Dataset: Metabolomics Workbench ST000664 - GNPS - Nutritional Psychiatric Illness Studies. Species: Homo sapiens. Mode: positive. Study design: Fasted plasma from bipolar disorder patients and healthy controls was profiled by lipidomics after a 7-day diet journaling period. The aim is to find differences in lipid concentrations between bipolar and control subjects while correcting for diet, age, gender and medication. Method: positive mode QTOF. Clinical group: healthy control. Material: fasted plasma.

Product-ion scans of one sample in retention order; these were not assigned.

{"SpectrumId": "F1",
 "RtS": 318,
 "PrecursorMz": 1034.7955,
 "moz": [514.4622,638.4084,638.4506,697.5203,698.5018,698.5285,698.5404,840.5716,1034.7817],
 "height": [295,110,2749,10000,573,115,306,189,5195]}

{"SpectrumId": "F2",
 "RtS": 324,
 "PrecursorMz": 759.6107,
 "moz": [184.0733,683.5478,701.5563,759.6014],
 "height": [2993,121,10000,1870]}

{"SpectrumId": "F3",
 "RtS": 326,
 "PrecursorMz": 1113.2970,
 "moz": [540.4845,664.4598,665.4706,665.5009,680.4546,701.5541,723.5384,724.5469,725.5032,725.5408,802.4910,863.4471,985.5704,1082.2926,1082.8079,1109.6818,1113.2985],
 "height": [367,1266,216,103,104,136,8467,1383,179,133,744,112,119,1527,100,203,10000]}

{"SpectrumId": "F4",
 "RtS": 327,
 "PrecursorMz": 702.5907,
 "moz": [86.0973,124.9996,184.0733,185.0763,684.5476,700.3066],
 "height": [162,309,10000,2314,503,216]}

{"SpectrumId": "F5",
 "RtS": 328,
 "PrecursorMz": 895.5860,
 "moz": [184.0732,683.5534,701.5559,723.5544,895.5822],
 "height": [2025,106,10000,109,1980]}

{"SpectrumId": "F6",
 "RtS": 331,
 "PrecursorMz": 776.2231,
 "moz": [73.0486,147.0647,149.0439,184.0729,207.0307,217.0205,221.0837,223.0630,225.0407,266.9980,281.0513,285.0096,297.0816,299.0614,315.0923,341.0167,355.0696,359.0301,371.1013,389.1074,415.0348,429.0869,445.1197,503.1056,519.1354,540.4716,593.4518,664.4619,701.5549,717.4454,723.5439,724.5416,725.1632,741.1932,776.2299],
 "height": [59,97,104,787,168,53,96,576,68,563,1443,109,630,196,50,1459,4207,200,4050,261,307,2073,2145,1373,510,51,269,93,143,310,287,69,125,1334,10000]}

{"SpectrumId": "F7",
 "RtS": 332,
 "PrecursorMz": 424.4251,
 "moz": [59.0629,89.0613,100.1115,133.0856,137.1285,149.0267,177.1151,230.2507,239.1495,245.2310,355.2504,364.2601,389.3369,407.2785,407.3370,407.3843,407.4012,424.4226],
 "height": [10000,195,103,467,121,521,470,275,1572,121,309,723,204,574,1278,330,157,5386]}

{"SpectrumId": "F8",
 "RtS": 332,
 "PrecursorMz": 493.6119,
 "moz": [59.0611,165.0909,166.0920,205.1341,234.1504,251.0502,363.1747,364.1765,420.2323,429.3686,430.3772,432.3532,445.3698,448.3596,448.3749,448.3841,476.2988],
 "height": [337,810,191,266,227,294,1083,212,456,896,10000,231,704,393,471,393,1106]}

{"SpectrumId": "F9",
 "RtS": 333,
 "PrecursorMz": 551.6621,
 "moz": [59.0620,104.9933,326.8947,469.3662,516.4840,533.4099,551.6645],
 "height": [968,160,121,10000,152,206,4182]}

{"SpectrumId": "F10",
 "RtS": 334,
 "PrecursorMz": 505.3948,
 "moz": [59.0629,165.0922,167.0635,191.1042,195.0360,231.1524,445.3510,447.3973,470.3781,503.8206,505.3914],
 "height": [10000,288,102,109,221,120,334,614,114,237,2795]}

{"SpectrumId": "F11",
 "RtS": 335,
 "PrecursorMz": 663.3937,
 "moz": [217.0164,469.3603,522.4673,603.4130,607.3867,663.3891],
 "height": [10000,4119,330,193,348,7173]}

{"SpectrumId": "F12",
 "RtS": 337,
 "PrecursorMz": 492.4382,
 "moz": [57.0715,165.0886,175.1026,251.0544,307.1124,363.1682,419.2224,419.2459,429.3736,475.2981,490.7587,492.4383],
 "height": [229,1138,100,899,530,2347,465,1781,8545,2273,503,10000]}

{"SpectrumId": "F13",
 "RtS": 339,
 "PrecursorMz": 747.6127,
 "moz": [184.0729,671.5626,689.5545,729.5977],
 "height": [4763,132,10000,221]}

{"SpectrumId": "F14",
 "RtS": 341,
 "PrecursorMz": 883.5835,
 "moz": [100.1121,184.0732,649.5293,665.3250,671.5363,689.5553,711.5493,825.5760,852.5180],
 "height": [292,1959,139,112,122,10000,101,125,127]}

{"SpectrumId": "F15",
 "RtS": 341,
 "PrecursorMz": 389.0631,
 "moz": [114.9543,116.9681,134.9797,152.9891,195.0361,329.0099,371.0557,389.0684],
 "height": [101,2825,511,184,10000,148,1827,690]}

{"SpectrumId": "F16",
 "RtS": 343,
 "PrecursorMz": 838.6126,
 "moz": [184.0733,219.1730,577.5153,578.5215,580.5271,653.5545,693.4431,694.4323,694.4567,752.5173,753.5192,779.5630,780.5513,791.4833,838.6238],
 "height": [1682,811,297,1997,183,216,155,185,252,116,1609,353,10000,119,891]}

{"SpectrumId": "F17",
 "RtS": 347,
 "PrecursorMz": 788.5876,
 "moz": [184.0721,730.5335,788.5805],
 "height": [1976,10000,3274]}

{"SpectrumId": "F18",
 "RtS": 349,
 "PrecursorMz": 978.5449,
 "moz": [116.9698,134.9774,152.9852,195.0365,647.3394,651.4978,651.5421,782.5284,784.5148,784.5452,784.5784,802.5391,834.4743,893.4979,893.6224,978.5584],
 "height": [450,191,153,10000,251,189,630,207,484,831,738,140,214,517,295,6943]}

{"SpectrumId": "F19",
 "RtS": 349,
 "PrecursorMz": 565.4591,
 "moz": [59.0627,116.9681,120.9954,177.0901,191.1429,195.0353,233.1492,268.2636,268.9514,286.9606,295.0039,310.9942,329.0067,353.0445,371.0529,372.0696,373.2997,379.2118,428.3463,429.3716,483.3469,489.3936,505.4438,537.4526,547.4354,548.4008,550.4347,563.6580,565.4521],
 "height": [1901,356,133,158,133,3027,117,144,475,104,260,418,1241,433,10000,135,102,120,127,1727,169,4800,567,102,205,200,206,109,6611]}

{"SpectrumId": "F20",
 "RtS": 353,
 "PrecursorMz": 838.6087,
 "moz": [184.0734,653.5416,780.5504,838.5995],
 "height": [1221,175,10000,1901]}

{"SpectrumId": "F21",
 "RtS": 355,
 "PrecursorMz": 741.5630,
 "moz": [125.0014,162.9540,184.0724,185.0797,444.2021,444.2238,503.2941,536.4571,542.4969,543.4720,543.4948,558.4514,558.4787,666.4760,667.4695,667.4957,682.4524,703.5633,703.5865,704.5599,704.5830,722.5646,725.5532,726.5553],
 "height": [779,513,10000,327,608,456,1009,334,448,336,760,795,681,1223,1552,745,8653,1520,1758,447,1959,387,5290,4506]}

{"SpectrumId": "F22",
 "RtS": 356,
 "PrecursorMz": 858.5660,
 "moz": [59.0628,184.0726,185.0763,262.0453,262.0644,628.5327,633.4393,673.4719,703.5649,726.5383,761.0428,761.5222,761.5508,766.5524,800.5095,800.5379,800.5704,800.6191,826.5840,826.6104,858.5733],
 "height": [238,1022,145,502,129,133,268,414,494,72,245,1015,551,147,376,251,1643,502,229,357,10000]}

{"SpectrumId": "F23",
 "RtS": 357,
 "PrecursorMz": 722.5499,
 "moz": [86.0981,184.0731,264.2673,280.2640,346.0131,362.2628,371.2659,462.8008,502.4728,502.4984,520.5073,521.4949,581.4825,631.0136,638.4254,663.4774,682.4160,682.4540,693.0138,693.5405,722.5468],
 "height": [69,309,133,114,82,52,65,127,157,571,724,93,90,51,86,105,53,289,748,80,10000]}

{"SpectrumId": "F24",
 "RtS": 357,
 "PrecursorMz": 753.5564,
 "moz": [86.0934,146.9812,184.0732,185.0747,313.2657,441.2345,496.3396,502.4788,520.4915,524.2833,524.3091,542.4875,543.4921,543.5170,570.4777,619.4299,619.4673,620.4670,666.4810,667.4869,667.5292,668.4906,703.5710,704.5715,725.5572,726.5122,726.5511,735.5800,743.4393,743.4675,744.4662],
 "height": [106,231,9501,737,135,160,169,284,174,116,406,4198,1221,414,454,126,1857,1638,3789,2345,197,131,7812,5391,10000,239,7656,275,242,1902,1666]}

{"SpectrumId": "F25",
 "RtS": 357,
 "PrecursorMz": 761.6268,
 "moz": [184.0735,685.5626,703.5713,761.6183],
 "height": [2800,146,10000,1371]}

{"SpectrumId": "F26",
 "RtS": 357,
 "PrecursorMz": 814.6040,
 "moz": [184.0734,629.5369,756.5508,814.5927],
 "height": [1362,770,10000,2084]}

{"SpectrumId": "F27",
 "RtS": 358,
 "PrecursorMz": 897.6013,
 "moz": [184.0735,685.5611,703.5713,897.5964],
 "height": [1927,101,10000,1849]}

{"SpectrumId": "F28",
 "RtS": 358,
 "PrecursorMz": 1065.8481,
 "moz": [184.0735,542.4935,666.4793,703.5691,725.5497,726.5362,886.6577,1065.8354],
 "height": [1398,564,1316,10000,7510,144,106,3601]}

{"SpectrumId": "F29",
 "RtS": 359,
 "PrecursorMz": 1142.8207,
 "moz": [184.0752,542.4902,543.4933,619.4590,666.4793,667.4729,685.5312,703.5700,704.5587,704.5897,725.5510,726.5443,726.5807,727.5560,743.4659,768.5295,778.5065,779.5262,780.5507,780.5746,781.5493,794.5605,802.5317,803.5373,1073.8159,1073.8796,1139.1193,1142.8174],
 "height": [1083,860,167,311,1015,185,140,10000,996,798,9849,674,193,193,1064,446,150,391,3262,815,716,151,4758,760,703,117,241,4348]}

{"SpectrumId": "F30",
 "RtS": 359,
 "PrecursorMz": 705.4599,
 "moz": [86.0976,125.0001,184.0734,185.0765,186.0778,687.5667,703.3163],
 "height": [137,305,10000,3869,1691,544,234]}
